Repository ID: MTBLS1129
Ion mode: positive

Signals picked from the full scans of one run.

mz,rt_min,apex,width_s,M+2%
612.980,2.59,8.1e3,2,-
471.596,2.59,6.7e3,2,-
386.730,2.59,6.0e3,2,-
345.201,2.59,5.6e3,2,-
414.487,2.59,5.1e3,2,-
627.837,2.60,9.3e3,3,-
538.574,2.60,5.2e3,2,-
753.195,2.60,5.2e3,2,-
709.653,2.60,2.5e4,2,-
770.571,2.60,2.3e4,2,-
827.759,2.60,1.9e4,3,-
661.060,2.60,1.7e4,3,-
791.908,2.60,1.5e4,2,-
771.068,2.60,1.5e4,3,-
578.430,2.60,1.1e4,2,-
661.206,2.60,1.1e4,3,-
679.495,2.60,1.1e4,3,-
627.997,2.60,1.1e4,2,-
578.558,2.60,1.1e4,2,-
452.730,2.60,9.1e3,3,-
834.747,2.60,9.1e3,2,-
661.345,2.60,8.7e3,2,-
594.436,2.60,8.5e3,3,-
770.405,2.60,8.3e3,2,-
715.498,2.60,7.5e3,2,-
715.214,2.60,7.2e3,2,-
950.290,2.60,7.0e3,2,-
538.281,2.60,7.0e3,2,-
950.486,2.60,6.1e3,2,-
453.237,2.60,5.5e3,3,-
950.088,2.60,5.5e3,2,-
538.433,2.60,5.4e3,2,-
753.396,2.60,5.0e3,2,-
660.775,2.61,3.2e4,2,-
679.067,2.61,2.6e4,2,-
621.450,2.61,2.5e4,3,-
679.215,2.61,2.5e4,2,-
660.919,2.61,2.4e4,2,-
770.737,2.61,2.4e4,3,-
792.079,2.61,2.0e4,2,-
621.573,2.61,2.0e4,2,-
660.628,2.61,1.9e4,2,-
710.509,2.61,1.9e4,2,-
621.196,2.61,1.9e4,2,-
679.354,2.61,1.9e4,2,-
678.926,2.61,1.7e4,3,-
993.505,2.61,1.6e4,2,-
993.702,2.61,1.5e4,2,-
578.312,2.61,1.4e4,3,-
792.416,2.61,1.3e4,2,-
834.415,2.61,1.2e4,2,-
621.705,2.61,1.2e4,3,-
993.301,2.61,1.2e4,3,-
594.316,2.61,1.1e4,3,-
993.900,2.61,1.0e4,2,-
834.251,2.61,1.0e4,2,-
710.650,2.61,1.0e4,2,-
660.491,2.61,1.0e4,2,-
671.069,2.61,9.8e3,2,-
715.354,2.61,8.9e3,2,-
924.683,2.61,8.7e3,2,-
594.187,2.61,8.3e3,2,-
924.874,2.61,7.9e3,2,-
621.072,2.61,7.7e3,3,-
994.103,2.61,7.7e3,2,-
671.208,2.61,7.4e3,2,-
782.409,2.61,6.7e3,2,-
621.826,2.61,6.3e3,2,-
715.641,2.61,6.1e3,2,-
791.746,2.61,6.1e3,2,-
924.481,2.61,5.7e3,2,-
925.071,2.61,5.5e3,2,-
587.189,2.61,5.0e3,2,-
628.330,2.61,5.0e3,3,-
448.188,2.61,3.2e4,2,-
621.328,2.61,2.4e4,2,-
516.289,2.61,1.4e4,2,-
671.780,2.61,1.1e4,2,-
670.924,2.61,1.1e4,2,-
782.575,2.61,9.0e3,3,-
460.840,2.61,8.0e3,2,-
670.783,2.61,7.5e3,2,-
679.644,2.61,5.6e3,2,-
782.903,2.61,5.5e3,2,-
399.524,2.62,6.5e3,2,-
745.415,2.62,5.7e3,2,-
458.310,2.62,5.2e3,1,-
403.893,2.62,1.7e4,3,-
416.540,2.62,7.9e3,2,-
457.264,2.62,5.2e3,2,-
383.897,2.63,2.6e4,2,-
575.342,2.63,1.9e4,2,-
605.329,2.63,1.8e4,3,-
442.591,2.63,1.8e4,2,-
608.307,2.63,7.8e3,2,-
456.650,2.63,5.7e3,2,-
500.596,2.63,8.8e3,2,-
476.246,2.63,7.5e3,2,-
475.989,2.63,6.8e3,2,-
646.628,2.63,6.5e3,2,-
634.314,2.63,5.6e3,2,-
457.051,2.63,5.4e3,2,-
592.818,2.63,5.3e3,3,-
646.488,2.63,4.9e3,2,-
677.499,2.64,1.4e4,2,-
677.640,2.64,1.4e4,2,-
320.126,2.64,1.2e4,2,-
677.788,2.64,9.9e3,2,-
507.617,2.64,9.8e3,2,-
677.351,2.64,9.4e3,2,-
790.243,2.64,9.3e3,2,-
592.938,2.64,8.1e3,3,-
733.846,2.64,7.8e3,2,-
502.218,2.64,6.1e3,1,-
507.771,2.64,5.9e3,2,-
593.187,2.64,5.5e3,2,-
677.931,2.64,5.4e3,2,-
725.400,2.64,1.8e4,2,-
363.207,2.64,1.6e4,2,-
483.940,2.64,1.5e4,2,-
363.456,2.64,1.1e4,2,-
790.082,2.64,6.7e3,2,-
736.389,2.64,6.0e3,2,-
593.066,2.64,5.9e3,2,-
390.607,2.65,1.1e4,2,-
390.802,2.65,9.5e3,2,-
366.903,2.65,7.4e3,2,-
484.606,2.65,6.4e3,2,-
391.005,2.65,6.0e3,2,-
487.999,2.65,5.2e3,2,-
360.212,2.65,6.4e3,3,-
538.945,2.65,5.0e3,2,-
371.228,2.66,1.3e4,2,-
560.519,2.66,8.5e3,2,-
560.268,2.66,6.6e3,3,-
539.286,2.66,5.4e3,2,-
393.209,2.67,3.2e4,2,-
388.254,2.67,2.3e4,2,-
519.765,2.67,1.3e4,2,-
695.990,2.67,7.8e3,2,-
509.237,2.67,5.0e3,2,-
544.755,2.68,6.5e3,2,-
239.969,2.68,5.6e3,3,-
672.353,2.69,1.7e4,2,-
272.186,2.69,1.6e4,2,-
550.943,2.69,7.9e3,1,-
628.836,2.69,7.6e3,2,-
377.144,2.69,7.5e3,2,-
413.707,2.69,7.3e3,3,-
578.311,2.69,7.3e3,3,-
450.251,2.69,6.8e3,2,-
569.255,2.69,6.7e3,2,-
728.891,2.69,5.7e3,2,-
605.312,2.69,5.6e3,2,-
486.264,2.69,5.3e3,3,-
399.125,2.69,4.9e3,2,-
617.361,2.69,2.1e4,2,9
537.616,2.69,2.1e4,2,-
418.204,2.69,1.0e4,2,-
426.937,2.69,9.0e3,2,-
413.457,2.69,8.8e3,2,-
833.889,2.69,8.8e3,2,-
409.219,2.69,8.8e3,1,-
427.188,2.69,8.3e3,2,-
409.721,2.69,8.1e3,2,-
512.606,2.69,7.9e3,2,-
450.502,2.69,6.8e3,3,-
569.247,2.69,6.4e3,3,-
464.407,2.69,5.7e3,1,-
446.237,2.69,5.0e3,2,-
441.183,2.70,1.0e4,2,-
246.170,2.70,7.9e3,2,-
557.086,2.70,5.9e3,2,-
575.304,2.70,5.4e3,2,-
758.975,2.70,3.0e4,3,-
777.888,2.70,2.6e4,2,-
759.172,2.70,2.5e4,3,-
373.844,2.70,8.7e3,2,-
215.125,2.70,8.3e3,2,-
778.633,2.70,7.1e3,2,-
766.766,2.70,6.8e3,2,-
220.063,2.70,5.7e3,2,-
560.259,2.70,5.3e3,1,-
231.907,2.70,5.3e3,5,-
787.369,2.70,5.2e3,2,-
830.401,2.70,5.0e3,3,-
758.967,2.71,3.3e4,3,-
758.772,2.71,2.6e4,2,-
778.139,2.71,2.2e4,2,-
948.463,2.71,1.7e4,2,-
759.373,2.71,1.7e4,2,-
948.207,2.71,1.5e4,2,-
758.572,2.71,1.2e4,2,-
147.091,2.71,1.2e4,3,-
948.960,2.71,8.7e3,3,-
766.564,2.71,8.0e3,2,-
413.241,2.71,7.2e3,2,-
766.359,2.71,6.2e3,2,-
437.863,2.71,6.0e3,2,-
947.964,2.71,5.6e3,2,-
550.646,2.71,4.9e3,2,-
948.215,2.71,1.2e4,3,-
218.151,2.71,5.4e3,19,-
583.698,2.72,1.5e4,2,-
486.584,2.72,1.4e4,2,-
346.197,2.72,1.1e4,3,-
465.923,2.72,8.9e3,2,-
698.375,2.72,7.2e3,2,-
584.102,2.72,7.0e3,2,-
573.306,2.72,1.7e4,3,-
516.310,2.72,1.7e4,2,-
583.905,2.72,1.3e4,2,-
583.500,2.72,1.1e4,2,-
427.230,2.72,1.0e4,2,-
511.509,2.72,9.9e3,1,-
486.419,2.72,9.8e3,2,-
511.759,2.72,9.6e3,2,-
486.925,2.72,7.9e3,2,-
236.999,2.72,5.5e3,10,-
681.669,2.72,5.5e3,2,-
578.805,2.73,1.2e4,2,-
403.207,2.73,1.1e4,3,-
640.328,2.73,7.3e3,3,-
323.104,2.73,5.3e3,3,-
622.802,2.73,1.2e4,2,-
492.267,2.73,5.7e3,2,-
407.528,2.73,5.2e3,2,-
320.722,2.73,4.9e3,2,-
394.876,2.74,3.2e4,2,-
591.806,2.74,1.4e4,2,-
478.488,2.74,7.6e3,2,-
353.876,2.74,6.1e3,2,-
530.307,2.74,5.6e3,2,-
579.299,2.74,5.3e3,2,-
663.313,2.74,4.9e3,2,-
620.317,2.74,2.2e4,2,-
426.531,2.74,1.1e4,2,-
447.901,2.74,8.2e3,2,-
478.241,2.74,7.7e3,2,-
437.714,2.74,5.2e3,1,-
574.658,2.74,5.0e3,2,-
456.684,2.75,1.6e4,2,-
538.531,2.75,1.4e4,2,-
874.408,2.75,1.0e4,2,-
431.248,2.75,7.6e3,3,-
400.585,2.75,7.5e3,2,-
463.162,2.75,3.3e4,2,38
432.279,2.75,3.0e4,2,-
437.235,2.75,2.8e4,2,-
538.782,2.75,1.6e4,2,-
415.254,2.75,1.0e4,2,-
599.389,2.76,3.6e4,2,-
263.138,2.76,1.7e4,3,-
300.198,2.76,1.5e4,2,-
384.871,2.76,1.3e4,2,-
576.802,2.76,8.2e3,2,-
343.537,2.76,8.2e3,3,-
272.933,2.76,6.6e3,3,-
366.198,2.76,5.6e3,2,-
525.868,2.76,3.5e4,2,-
526.065,2.76,2.5e4,2,-
657.329,2.76,1.7e4,2,-
688.771,2.76,8.9e3,2,-
526.470,2.76,7.6e3,3,-
343.541,2.76,7.5e3,3,-
536.801,2.76,7.0e3,2,-
525.670,2.77,2.4e4,2,-
657.079,2.77,2.0e4,2,-
526.271,2.77,1.6e4,2,-
343.129,2.77,7.9e3,2,-
508.269,2.77,7.5e3,2,-
657.834,2.77,6.4e3,3,-
231.904,2.77,5.1e3,2,-
381.455,2.77,4.9e3,2,-
583.313,2.78,1.9e4,2,-
544.623,2.78,1.3e4,2,-
793.442,2.78,1.3e4,2,-
437.987,2.78,1.2e4,2,-
437.739,2.78,1.1e4,3,-
356.684,2.78,1.1e4,2,-
277.802,2.78,9.7e3,1,-
507.941,2.78,8.8e3,2,-
425.715,2.78,8.1e3,2,-
680.358,2.78,7.4e3,2,-
381.204,2.78,6.1e3,3,-
456.486,2.78,5.7e3,2,-
495.768,2.78,5.6e3,2,-
544.629,2.78,1.6e4,2,-
416.199,2.78,1.3e4,2,-
456.236,2.78,7.8e3,3,-
492.652,2.78,7.6e3,2,-
545.294,2.78,6.8e3,2,-
615.558,2.78,5.0e3,2,-
682.859,2.78,5.0e3,2,-
816.435,2.78,5.0e3,2,-
663.884,2.79,3.0e4,2,-
455.576,2.79,1.3e4,2,-
248.220,2.79,1.3e4,2,-
882.566,2.79,5.3e3,2,-
272.936,2.79,6.0e3,2,-
420.764,2.80,1.2e4,2,-
476.226,2.80,9.2e3,1,-
328.221,2.80,6.6e3,2,-
305.152,2.80,5.9e3,2,-
257.979,2.80,5.3e3,4,-
273.955,2.80,4.9e3,2,-
481.746,2.80,4.9e3,2,-
447.599,2.80,2.2e4,2,-
609.298,2.80,1.3e4,2,-
575.315,2.80,8.3e3,2,-
472.774,2.80,8.1e3,3,-
610.310,2.80,6.0e3,2,-
462.254,2.81,2.0e4,2,-
670.891,2.81,9.6e3,2,-
338.883,2.81,5.9e3,2,-
458.251,2.81,5.1e3,3,-
866.950,2.82,2.4e4,2,-
434.732,2.82,1.4e4,3,-
513.307,2.82,1.2e4,2,-
398.705,2.82,1.1e4,2,-
548.284,2.82,8.5e3,3,-
695.361,2.82,4.9e3,3,-
469.258,2.82,3.1e4,2,-
443.470,2.82,2.8e4,2,-
439.166,2.82,2.7e4,3,33
590.957,2.82,2.5e4,2,-
443.720,2.82,2.3e4,2,-
585.965,2.82,1.2e4,2,-
593.310,2.82,1.1e4,2,-
519.785,2.82,1.1e4,2,-
603.939,2.82,7.3e3,2,-
598.281,2.82,6.6e3,2,-
239.969,2.82,5.6e3,3,-
439.729,2.82,5.5e3,2,-
521.783,2.83,1.3e4,2,-
446.732,2.83,9.6e3,2,-
561.329,2.83,5.0e3,2,-
670.318,2.83,5.6e3,2,-
476.305,2.84,2.3e4,2,-
481.260,2.84,1.9e4,2,-
498.945,2.84,1.7e4,2,-
747.912,2.84,7.7e3,2,-
511.595,2.84,5.2e3,2,-
451.990,2.84,9.3e3,3,-
596.313,2.84,5.5e3,3,-
433.538,2.84,5.4e3,2,-
451.740,2.85,1.2e4,3,-
601.986,2.85,1.1e4,2,-
645.825,2.85,5.1e3,3,-
454.246,2.85,8.5e3,2,-
542.797,2.85,5.3e3,2,-
231.907,2.86,5.5e3,9,-
433.945,2.86,1.5e4,2,-
578.253,2.86,1.2e4,2,-
847.896,2.86,1.0e4,3,-
590.305,2.86,1.0e4,2,-
430.566,2.86,8.9e3,2,-
554.264,2.87,2.3e4,2,-
434.194,2.87,1.4e4,2,-
629.847,2.87,1.3e4,2,-
847.905,2.87,1.2e4,2,-
519.301,2.87,9.9e3,3,-
625.666,2.87,2.1e4,2,-
501.605,2.87,1.5e4,2,-
470.255,2.87,1.0e4,2,-
322.557,2.87,8.9e3,2,-
403.442,2.87,8.2e3,3,-
758.903,2.87,6.5e3,2,-
479.242,2.87,6.0e3,2,-
536.583,2.88,3.6e4,2,-
360.186,2.88,2.2e4,2,-
539.778,2.88,1.3e4,2,-
804.366,2.88,1.1e4,2,-
525.268,2.88,9.9e3,2,-
531.795,2.88,9.4e3,2,-
549.234,2.88,9.1e3,2,-
531.254,2.88,8.7e3,2,-
796.383,2.88,8.2e3,3,-
412.176,2.88,8.1e3,1,-
398.696,2.88,7.4e3,2,-
398.942,2.88,7.3e3,2,-
399.202,2.88,7.1e3,2,-
823.334,2.88,6.2e3,2,-
442.558,2.88,6.0e3,2,-
663.328,2.88,5.9e3,3,-
412.427,2.88,5.7e3,2,-
886.522,2.88,4.9e3,3,-
322.353,2.89,1.0e4,2,-
516.311,2.89,8.7e3,3,-
580.827,2.89,6.9e3,2,-
416.241,2.89,5.9e3,3,-
508.310,2.89,5.4e3,1,-
374.227,2.89,5.2e3,2,-
562.626,2.89,1.3e4,2,-
577.553,2.89,1.2e4,2,-
577.307,2.89,9.0e3,2,-
255.945,2.90,1.1e4,9,-
321.485,2.91,1.4e4,2,-
481.717,2.91,9.2e3,2,-
321.814,2.91,6.0e3,2,-
